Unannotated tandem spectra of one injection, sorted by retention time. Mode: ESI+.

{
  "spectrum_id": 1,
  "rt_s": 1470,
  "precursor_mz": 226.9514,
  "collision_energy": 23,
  "mzs": [64.438,74.516,82.775,98.282,100.310,116.701,117.264],
  "intensities": [91,84,99,91,100,92,86]
}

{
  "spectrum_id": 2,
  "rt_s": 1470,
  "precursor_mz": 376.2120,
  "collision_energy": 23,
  "mzs": [202.066,297.185,332.146,337.235,376.209],
  "intensities": [100,74,69,73,61]
}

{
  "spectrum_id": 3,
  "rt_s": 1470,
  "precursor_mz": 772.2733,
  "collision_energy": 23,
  "mzs": [202.089,255.129,277.292,684.255,710.584],
  "intensities": [100,49,51,46,57]
}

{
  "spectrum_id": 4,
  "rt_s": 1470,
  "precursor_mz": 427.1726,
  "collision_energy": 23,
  "mzs": [56.524,56.705,68.018,117.441,173.660,175.283,256.408,427.174],
  "intensities": [17,19,17,18,16,17,16,100]
}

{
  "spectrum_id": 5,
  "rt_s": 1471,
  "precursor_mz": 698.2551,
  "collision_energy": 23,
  "mzs": [113.958,147.955,172.919,217.977,239.095,272.778,295.104,330.242,333.713,369.122,410.105,441.718,481.082,481.740],
  "intensities": [38,38,38,38,73,34,100,38,42,46,37,32,40,37]
}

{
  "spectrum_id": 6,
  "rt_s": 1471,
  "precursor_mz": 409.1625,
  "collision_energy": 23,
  "mzs": [127.838,143.907,193.128,215.068,291.165,307.199,335.872,386.143,409.162],
  "intensities": [32,34,34,31,34,32,32,36,100]
}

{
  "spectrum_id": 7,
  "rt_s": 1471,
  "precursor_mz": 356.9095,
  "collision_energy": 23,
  "mzs": [55.563,59.234,62.860,70.461,76.350,85.183,87.381,95.050,189.348,298.660],
  "intensities": [79,85,97,100,89,94,93,86,85,89]
}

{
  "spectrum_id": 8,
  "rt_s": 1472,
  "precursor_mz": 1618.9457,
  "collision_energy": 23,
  "mzs": [201.226,226.317,309.730,372.133,553.528,606.099],
  "intensities": [79,79,84,79,81,100]
}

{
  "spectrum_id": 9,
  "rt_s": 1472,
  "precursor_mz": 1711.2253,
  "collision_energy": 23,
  "mzs": [162.843,198.727,200.677,241.204,279.054,362.385,386.815,402.678,523.648,728.039,842.602],
  "intensities": [81,85,83,77,80,79,79,74,79,100,78]
}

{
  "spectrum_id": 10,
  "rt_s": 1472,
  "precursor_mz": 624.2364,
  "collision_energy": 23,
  "mzs": [115.970,166.877,172.908,191.016,229.843,234.283,267.138,269.766,287.039,295.103,320.318,369.122],
  "intensities": [77,77,73,73,73,76,91,64,82,93,71,100]
}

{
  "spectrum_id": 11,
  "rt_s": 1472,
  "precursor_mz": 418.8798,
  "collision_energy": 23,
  "mzs": [77.048,78.920,119.141,124.073,125.005,387.910],
  "intensities": [91,98,100,84,96,93]
}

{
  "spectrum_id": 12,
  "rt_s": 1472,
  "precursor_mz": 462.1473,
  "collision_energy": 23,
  "mzs": [68.529,100.623,101.338,262.791,359.344,446.176],
  "intensities": [85,93,100,78,89,87]
}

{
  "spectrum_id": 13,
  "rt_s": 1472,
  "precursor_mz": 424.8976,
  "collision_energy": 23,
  "mzs": [174.839,332.303],
  "intensities": [97,100]
}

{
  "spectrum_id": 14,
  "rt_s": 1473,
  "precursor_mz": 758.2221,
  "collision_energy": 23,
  "mzs": [149.045,167.055,221.085,239.096,281.051,295.104,299.062,341.019,355.071,359.029,415.036,429.088,503.107,758.220],
  "intensities": [10,8,13,12,33,10,100,8,32,33,29,58,50,10]
}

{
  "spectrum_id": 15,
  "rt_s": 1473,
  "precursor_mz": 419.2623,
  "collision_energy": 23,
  "mzs": [66.196,73.764,108.637,117.197,117.374,158.812,220.506,228.691,261.781],
  "intensities": [99,85,95,91,89,100,88,79,83]
}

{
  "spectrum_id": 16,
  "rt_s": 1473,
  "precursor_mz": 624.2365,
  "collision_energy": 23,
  "mzs": [69.061,88.978,131.955,154.854,221.031,380.818],
  "intensities": [71,100,80,75,84,82]
}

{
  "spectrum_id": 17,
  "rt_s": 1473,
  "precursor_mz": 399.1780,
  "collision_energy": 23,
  "mzs": [52.966,71.978,133.907,202.066,241.866,399.178],
  "intensities": [2,2,3,4,3,100]
}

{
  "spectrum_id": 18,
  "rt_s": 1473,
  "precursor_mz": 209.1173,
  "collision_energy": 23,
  "mzs": [135.080,209.117],
  "intensities": [74,100]
}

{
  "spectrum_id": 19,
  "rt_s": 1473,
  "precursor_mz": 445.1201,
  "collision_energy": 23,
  "mzs": [55.406,64.451,86.205,97.544,99.763,181.434,187.558,203.000,311.421,413.576],
  "intensities": [92,100,73,73,87,72,77,85,83,71]
}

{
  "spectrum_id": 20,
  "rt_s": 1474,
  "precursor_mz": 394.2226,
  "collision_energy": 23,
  "mzs": [78.925,303.672,341.920],
  "intensities": [74,83,100]
}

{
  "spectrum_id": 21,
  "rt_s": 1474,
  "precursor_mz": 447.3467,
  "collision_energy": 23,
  "mzs": [171.851,195.122,251.972,280.856,406.734,429.146],
  "intensities": [74,86,100,72,80,86]
}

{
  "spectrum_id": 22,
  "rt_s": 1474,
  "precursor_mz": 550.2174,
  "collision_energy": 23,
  "mzs": [114.958,174.793,197.977,270.085,310.337,389.155,405.999,432.950,454.083,475.349],
  "intensities": [77,96,81,82,83,81,100,78,79,81]
}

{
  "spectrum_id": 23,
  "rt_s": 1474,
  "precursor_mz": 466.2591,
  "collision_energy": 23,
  "mzs": [69.797,82.732,103.304,177.923,240.372,361.040,428.133],
  "intensities": [100,86,84,82,91,91,87]
}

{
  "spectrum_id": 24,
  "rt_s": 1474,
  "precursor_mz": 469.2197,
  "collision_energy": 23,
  "mzs": [119.897,215.782,251.149,469.220],
  "intensities": [21,22,18,100]
}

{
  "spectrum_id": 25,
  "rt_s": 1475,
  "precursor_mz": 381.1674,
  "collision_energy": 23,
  "mzs": [58.036,107.058,209.963,381.167],
  "intensities": [7,6,6,100]
}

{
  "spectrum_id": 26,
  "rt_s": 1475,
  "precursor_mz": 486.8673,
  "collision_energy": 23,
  "mzs": [71.040,202.066,205.135,302.752,360.929],
  "intensities": [53,100,55,51,59]
}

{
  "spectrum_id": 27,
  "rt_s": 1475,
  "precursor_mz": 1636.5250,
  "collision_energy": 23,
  "mzs": [201.309,202.089,287.539,377.100,631.668,1157.963,1332.460],
  "intensities": [59,100,61,54,64,52,65]
}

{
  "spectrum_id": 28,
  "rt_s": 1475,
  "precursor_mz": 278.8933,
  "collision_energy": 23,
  "mzs": [52.757,71.822,73.633,74.458,74.665,75.447,76.934,123.434,139.810,165.277,259.347],
  "intensities": [83,75,78,100,86,74,82,88,75,85,93]
}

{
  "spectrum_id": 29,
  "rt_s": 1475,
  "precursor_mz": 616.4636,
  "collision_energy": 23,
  "mzs": [98.021,99.940,100.999,158.141,237.900,284.157,610.612],
  "intensities": [90,90,99,97,100,76,90]
}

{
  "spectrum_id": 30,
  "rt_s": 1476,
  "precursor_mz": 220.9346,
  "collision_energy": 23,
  "mzs": [88.978,90.977,109.087,191.234,211.178],
  "intensities": [15,100,14,14,13]
}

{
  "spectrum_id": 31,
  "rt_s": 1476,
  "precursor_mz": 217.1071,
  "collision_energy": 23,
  "mzs": [53.066,155.070,217.107],
  "intensities": [18,30,100]
}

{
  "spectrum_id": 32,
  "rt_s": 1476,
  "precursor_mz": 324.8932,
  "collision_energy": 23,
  "mzs": [53.416,58.828,60.383,60.676,65.808,71.309,127.035,140.892,179.801,273.568],
  "intensities": [99,74,100,81,76,73,81,81,71,78]
}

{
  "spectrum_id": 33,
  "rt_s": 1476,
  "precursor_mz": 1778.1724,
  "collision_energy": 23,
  "mzs": [187.961,191.253,496.688,567.804,755.756,894.760,1208.376,1486.438],
  "intensities": [82,83,96,100,84,86,89,95]
}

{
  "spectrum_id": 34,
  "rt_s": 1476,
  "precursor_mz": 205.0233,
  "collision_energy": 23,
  "mzs": [88.978,113.061,205.024],
  "intensities": [12,13,100]
}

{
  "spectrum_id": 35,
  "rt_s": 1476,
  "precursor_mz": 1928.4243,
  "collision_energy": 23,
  "mzs": [226.746,354.791,392.032,731.067,768.228,821.481,1313.458],
  "intensities": [68,89,87,76,97,97,100]
}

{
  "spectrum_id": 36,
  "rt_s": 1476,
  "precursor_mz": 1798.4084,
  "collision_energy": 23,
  "mzs": [152.853,202.066,209.359,270.647,608.615,763.102,1640.711,1745.982],
  "intensities": [61,100,62,72,68,62,69,82]
}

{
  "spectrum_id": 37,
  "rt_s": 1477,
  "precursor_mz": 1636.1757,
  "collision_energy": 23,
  "mzs": [153.766,155.698,202.066,223.885,289.814,311.541,346.868,357.236,526.543,577.144,611.945,740.362,955.900,1399.562],
  "intensities": [68,70,100,66,73,65,65,67,68,74,74,80,81,78]
}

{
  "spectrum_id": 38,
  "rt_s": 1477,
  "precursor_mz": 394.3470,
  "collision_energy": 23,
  "mzs": [65.016,121.863,121.926,162.917,183.124,216.777,394.346],
  "intensities": [35,46,40,39,37,36,100]
}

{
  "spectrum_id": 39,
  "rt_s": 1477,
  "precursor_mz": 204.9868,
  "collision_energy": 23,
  "mzs": [59.079,88.978,124.945,204.987],
  "intensities": [12,18,9,100]
}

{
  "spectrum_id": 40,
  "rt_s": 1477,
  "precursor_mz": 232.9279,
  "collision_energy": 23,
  "mzs": [60.890,65.071,90.971,147.946,199.063,202.066],
  "intensities": [81,50,60,58,57,100]
}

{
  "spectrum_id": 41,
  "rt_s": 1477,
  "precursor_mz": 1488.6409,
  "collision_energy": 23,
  "mzs": [189.922,209.769,380.276,623.213,715.514,979.876,1110.690],
  "intensities": [86,68,84,85,96,86,100]
}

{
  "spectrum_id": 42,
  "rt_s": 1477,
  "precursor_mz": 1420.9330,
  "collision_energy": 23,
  "mzs": [149.024,166.880,206.030,354.374,496.512,733.963],
  "intensities": [79,87,77,76,75,100]
}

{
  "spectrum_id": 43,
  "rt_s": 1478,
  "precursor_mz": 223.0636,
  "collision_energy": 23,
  "mzs": [50.054,68.000,76.928,83.955,110.870,124.164,160.940,162.061,186.076,195.139,223.064],
  "intensities": [13,14,12,13,11,14,12,13,13,11,100]
}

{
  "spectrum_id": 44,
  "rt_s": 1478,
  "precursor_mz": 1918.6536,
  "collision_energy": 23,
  "mzs": [156.295,268.787,288.430,387.888,455.632,485.521,747.981,883.599,1368.563,1411.808],
  "intensities": [100,78,80,90,94,82,94,80,84,86]
}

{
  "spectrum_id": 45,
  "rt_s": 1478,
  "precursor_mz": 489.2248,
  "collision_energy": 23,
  "mzs": [97.880,122.841,126.940,129.008,202.089,239.853,360.971,437.266],
  "intensities": [48,51,51,47,100,47,51,50]
}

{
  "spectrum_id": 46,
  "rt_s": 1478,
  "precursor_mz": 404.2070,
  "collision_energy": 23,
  "mzs": [63.570,65.406,70.731,71.588,74.629,110.155,121.993,123.694,157.315,174.957,176.551,178.087],
  "intensities": [95,89,93,95,100,79,83,89,82,87,91,79]
}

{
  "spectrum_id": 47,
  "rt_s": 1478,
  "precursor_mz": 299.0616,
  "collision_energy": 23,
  "mzs": [127.163,179.940,225.934,299.065],
  "intensities": [65,95,72,100]
}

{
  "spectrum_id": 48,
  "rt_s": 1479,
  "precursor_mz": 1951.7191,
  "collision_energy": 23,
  "mzs": [242.789,480.682,1040.699,1365.413,1527.413],
  "intensities": [86,90,93,100,94]
}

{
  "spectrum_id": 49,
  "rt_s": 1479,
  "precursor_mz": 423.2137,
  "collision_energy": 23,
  "mzs": [60.592,65.314,75.091,116.812,134.818,142.718,186.565,286.244,304.644,423.214],
  "intensities": [11,9,10,9,9,8,8,9,10,100]
}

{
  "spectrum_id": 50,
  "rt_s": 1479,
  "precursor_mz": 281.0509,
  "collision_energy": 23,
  "mzs": [102.951,194.095,281.052],
  "intensities": [87,100,89]
}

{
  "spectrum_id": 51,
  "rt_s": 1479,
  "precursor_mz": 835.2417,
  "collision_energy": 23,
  "mzs": [151.947,273.019,293.274,303.722,654.426],
  "intensities": [100,86,85,80,87]
}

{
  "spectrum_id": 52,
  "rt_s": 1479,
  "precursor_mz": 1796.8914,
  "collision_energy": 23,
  "mzs": [158.596,234.730,476.154,1454.173],
  "intensities": [98,97,100,99]
}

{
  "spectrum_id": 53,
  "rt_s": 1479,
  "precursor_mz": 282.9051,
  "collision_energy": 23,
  "mzs": [52.699,60.503,70.609,82.692,83.239,114.903,115.743,124.121],
  "intensities": [100,88,91,92,96,100,91,95]
}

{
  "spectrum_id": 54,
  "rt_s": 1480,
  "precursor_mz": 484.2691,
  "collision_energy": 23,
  "mzs": [57.039,403.988,419.060,484.276],
  "intensities": [48,52,52,100]
}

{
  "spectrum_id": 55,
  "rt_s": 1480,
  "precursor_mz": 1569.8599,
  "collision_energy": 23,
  "mzs": [153.815,156.813,224.298,228.084,320.030,399.961,472.161,1048.040,1172.066],
  "intensities": [100,86,83,82,92,95,89,86,91]
}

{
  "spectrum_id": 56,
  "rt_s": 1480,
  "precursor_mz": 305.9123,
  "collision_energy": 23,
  "mzs": [84.982,107.994,147.968,178.980,189.081,268.281,269.929],
  "intensities": [100,100,88,86,86,97,92]
}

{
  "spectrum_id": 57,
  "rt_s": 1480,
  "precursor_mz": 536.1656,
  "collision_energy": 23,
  "mzs": [59.986,61.930,69.000,281.051,299.062,377.717,389.666,415.037,503.108],
  "intensities": [19,17,17,26,100,19,19,45,23]
}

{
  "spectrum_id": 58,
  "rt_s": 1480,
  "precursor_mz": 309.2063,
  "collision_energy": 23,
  "mzs": [110.994,205.024,221.819,242.253,256.764],
  "intensities": [92,100,88,84,89]
}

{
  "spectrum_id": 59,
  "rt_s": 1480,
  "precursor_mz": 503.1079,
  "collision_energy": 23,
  "mzs": [85.023,91.954,154.930,281.052,299.062,400.438,415.036],
  "intensities": [24,28,24,44,87,25,100]
}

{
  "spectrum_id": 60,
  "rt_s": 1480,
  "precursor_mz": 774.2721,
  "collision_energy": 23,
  "mzs": [126.979,134.085,176.845,226.085,382.026,518.980,585.321,616.445,637.923],
  "intensities": [100,82,92,83,94,88,85,95,93]
}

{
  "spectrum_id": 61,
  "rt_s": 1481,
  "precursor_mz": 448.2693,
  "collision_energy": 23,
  "mzs": [50.579,53.575,59.261,65.555,80.909,96.709,138.042,223.624,430.795],
  "intensities": [85,92,76,86,91,100,98,95,92]
}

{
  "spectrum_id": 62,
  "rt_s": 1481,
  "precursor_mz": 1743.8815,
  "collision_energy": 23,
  "mzs": [182.119,208.338,218.462,225.655,283.220,322.435,424.537,435.121,784.145,1036.924,1157.013],
  "intensities": [91,95,86,90,87,96,100,92,90,93,94]
}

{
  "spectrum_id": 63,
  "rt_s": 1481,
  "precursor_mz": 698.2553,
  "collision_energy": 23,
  "mzs": [225.042,295.103,369.123,544.240],
  "intensities": [50,69,100,61]
}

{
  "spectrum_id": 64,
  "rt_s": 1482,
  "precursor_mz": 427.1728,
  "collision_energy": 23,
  "mzs": [50.034,112.034,181.114,186.999,196.199,427.171],
  "intensities": [17,17,18,18,16,100]
}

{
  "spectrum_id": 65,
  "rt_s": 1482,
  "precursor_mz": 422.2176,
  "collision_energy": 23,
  "mzs": [53.932,63.026,80.011,83.102,130.832,266.755,289.099],
  "intensities": [92,100,89,91,93,98,81]
}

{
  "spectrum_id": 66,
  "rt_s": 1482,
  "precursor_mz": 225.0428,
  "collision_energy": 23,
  "mzs": [86.943,196.213,225.043],
  "intensities": [34,31,100]
}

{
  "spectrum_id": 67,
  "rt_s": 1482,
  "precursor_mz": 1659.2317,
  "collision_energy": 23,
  "mzs": [171.566,180.971,421.504,678.293,763.155,946.063,1642.118],
  "intensities": [76,77,83,69,76,79,100]
}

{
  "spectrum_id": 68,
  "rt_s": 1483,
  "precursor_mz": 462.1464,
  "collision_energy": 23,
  "mzs": [55.108,57.561,58.710,60.536,67.828,77.376,79.504,82.717,94.199,96.229,112.250,116.311,372.176],
  "intensities": [97,76,75,86,75,100,84,70,71,75,81,71,80]
}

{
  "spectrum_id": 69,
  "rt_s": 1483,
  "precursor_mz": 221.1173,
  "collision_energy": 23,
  "mzs": [55.913,59.010,60.930,90.977,221.117],
  "intensities": [8,7,6,45,100]
}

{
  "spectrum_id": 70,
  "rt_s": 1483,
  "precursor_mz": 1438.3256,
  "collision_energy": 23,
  "mzs": [445.437,640.686,813.667,961.449,1398.208,1427.833],
  "intensities": [84,85,96,100,92,92]
}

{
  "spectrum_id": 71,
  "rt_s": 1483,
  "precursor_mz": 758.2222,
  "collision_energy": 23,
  "mzs": [149.045,167.055,221.085,225.043,239.095,281.051,295.102,299.062,341.019,355.070,359.029,415.036,429.089,503.107],
  "intensities": [10,8,15,8,12,26,8,100,13,42,31,36,58,58]
}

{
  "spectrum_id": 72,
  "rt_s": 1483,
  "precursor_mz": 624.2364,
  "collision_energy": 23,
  "mzs": [67.610,67.863,68.264,68.722,73.984,87.391,146.680,149.670,153.586,239.095,572.322],
  "intensities": [73,82,83,60,86,72,72,66,70,100,72]
}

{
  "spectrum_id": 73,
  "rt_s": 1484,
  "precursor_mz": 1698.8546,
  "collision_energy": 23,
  "mzs": [175.289,202.788,232.254,235.031,286.792,459.705],
  "intensities": [100,96,83,90,97,95]
}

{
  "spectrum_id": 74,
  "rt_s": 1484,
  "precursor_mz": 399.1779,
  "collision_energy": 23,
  "mzs": [96.990,98.915,101.001,138.864,145.016,154.946,255.805,276.055,399.178],
  "intensities": [3,3,3,3,2,2,3,3,100]
}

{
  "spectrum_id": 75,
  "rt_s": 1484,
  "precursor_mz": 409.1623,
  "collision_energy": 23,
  "mzs": [61.901,296.227,338.322,409.163],
  "intensities": [31,33,36,100]
}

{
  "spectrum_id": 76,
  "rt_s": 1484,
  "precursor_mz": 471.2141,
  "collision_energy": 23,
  "mzs": [108.936,127.898,158.981,163.113,164.031,203.070,227.760,230.192,268.845,354.142,385.229,471.214],
  "intensities": [20,27,21,20,20,21,23,25,21,24,24,100]
}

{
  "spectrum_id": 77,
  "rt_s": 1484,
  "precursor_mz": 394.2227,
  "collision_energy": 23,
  "mzs": [88.978,138.875,202.066,362.135],
  "intensities": [74,51,100,61]
}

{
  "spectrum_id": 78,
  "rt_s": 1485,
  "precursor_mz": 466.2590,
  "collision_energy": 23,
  "mzs": [75.873,83.095,87.012,174.107,461.981],
  "intensities": [74,76,100,80,85]
}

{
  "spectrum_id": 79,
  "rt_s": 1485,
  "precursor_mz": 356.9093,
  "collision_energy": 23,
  "mzs": [54.260,60.399,75.738,81.573,87.033,89.721,105.779],
  "intensities": [92,99,82,83,83,83,100]
}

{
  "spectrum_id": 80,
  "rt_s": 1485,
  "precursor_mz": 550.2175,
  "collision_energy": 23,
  "mzs": [69.887,145.853,156.065,204.253,327.695,335.031],
  "intensities": [66,77,72,81,78,100]
}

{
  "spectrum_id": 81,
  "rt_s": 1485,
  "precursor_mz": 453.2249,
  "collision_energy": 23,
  "mzs": [52.074,54.242,78.788,93.152,99.178,102.593,102.777,105.140,135.532,453.224],
  "intensities": [36,48,38,36,44,42,44,42,37,100]
}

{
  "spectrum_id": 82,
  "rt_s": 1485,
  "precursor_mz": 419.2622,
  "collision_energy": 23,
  "mzs": [51.917,64.953,84.036,113.867,237.828,294.211],
  "intensities": [88,78,100,90,100,96]
}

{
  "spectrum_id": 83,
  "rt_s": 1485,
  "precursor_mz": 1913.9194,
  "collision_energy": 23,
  "mzs": [303.094,305.664,314.608,320.480,327.805,333.699,475.125,766.249,927.241,1440.331,1679.373],
  "intensities": [78,77,77,84,87,83,78,85,78,91,100]
}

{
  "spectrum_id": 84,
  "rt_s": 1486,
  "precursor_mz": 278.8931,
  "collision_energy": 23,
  "mzs": [53.846,68.397,84.122,97.415,100.276,102.284,133.791,218.582,250.391],
  "intensities": [94,82,95,88,100,97,85,92,89]
}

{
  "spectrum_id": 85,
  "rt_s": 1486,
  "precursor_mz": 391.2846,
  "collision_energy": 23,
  "mzs": [81.006,85.945,174.061,202.066,261.085,358.011],
  "intensities": [63,57,57,100,85,68]
}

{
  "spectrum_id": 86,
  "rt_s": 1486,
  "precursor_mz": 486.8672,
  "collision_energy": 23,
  "mzs": [84.942,121.099,192.035,201.877],
  "intensities": [100,80,87,88]
}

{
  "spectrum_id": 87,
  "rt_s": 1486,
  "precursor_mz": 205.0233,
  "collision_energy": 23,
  "mzs": [47.024,84.960,88.913,205.023],
  "intensities": [10,11,9,100]
}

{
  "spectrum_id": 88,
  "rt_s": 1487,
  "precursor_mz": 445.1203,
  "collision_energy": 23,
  "mzs": [63.915,156.840,189.842,273.838,359.029,377.191],
  "intensities": [74,70,65,82,100,89]
}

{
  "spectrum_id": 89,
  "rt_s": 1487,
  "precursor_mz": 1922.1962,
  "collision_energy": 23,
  "mzs": [156.248,202.089,234.265,337.524,524.418,749.864,906.364],
  "intensities": [49,100,52,52,58,60,59]
}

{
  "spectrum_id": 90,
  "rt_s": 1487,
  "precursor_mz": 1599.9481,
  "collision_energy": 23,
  "mzs": [159.071,167.679,183.949,202.066,215.074,238.057,255.196,413.101,453.677,503.668,562.197,733.591,909.088,1551.233],
  "intensities": [73,90,68,100,70,74,87,83,71,78,80,77,87,82]
}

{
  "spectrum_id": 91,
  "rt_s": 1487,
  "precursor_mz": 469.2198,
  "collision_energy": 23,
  "mzs": [241.216,381.991,402.199,469.220],
  "intensities": [27,26,27,100]
}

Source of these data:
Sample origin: Homo sapiens
Acquired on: Thermo Orbitrap Exploris 240
Preparation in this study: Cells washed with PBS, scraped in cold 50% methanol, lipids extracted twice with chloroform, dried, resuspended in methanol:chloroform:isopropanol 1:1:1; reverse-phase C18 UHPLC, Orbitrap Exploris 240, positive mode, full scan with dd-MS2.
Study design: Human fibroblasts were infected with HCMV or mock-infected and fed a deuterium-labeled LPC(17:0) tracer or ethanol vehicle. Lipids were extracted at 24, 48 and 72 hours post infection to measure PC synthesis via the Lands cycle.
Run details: treatment: mock infection; time: 48 hours post infection; material: cultured fibroblast cells; strain: HFF-hTERT fibroblasts
Project: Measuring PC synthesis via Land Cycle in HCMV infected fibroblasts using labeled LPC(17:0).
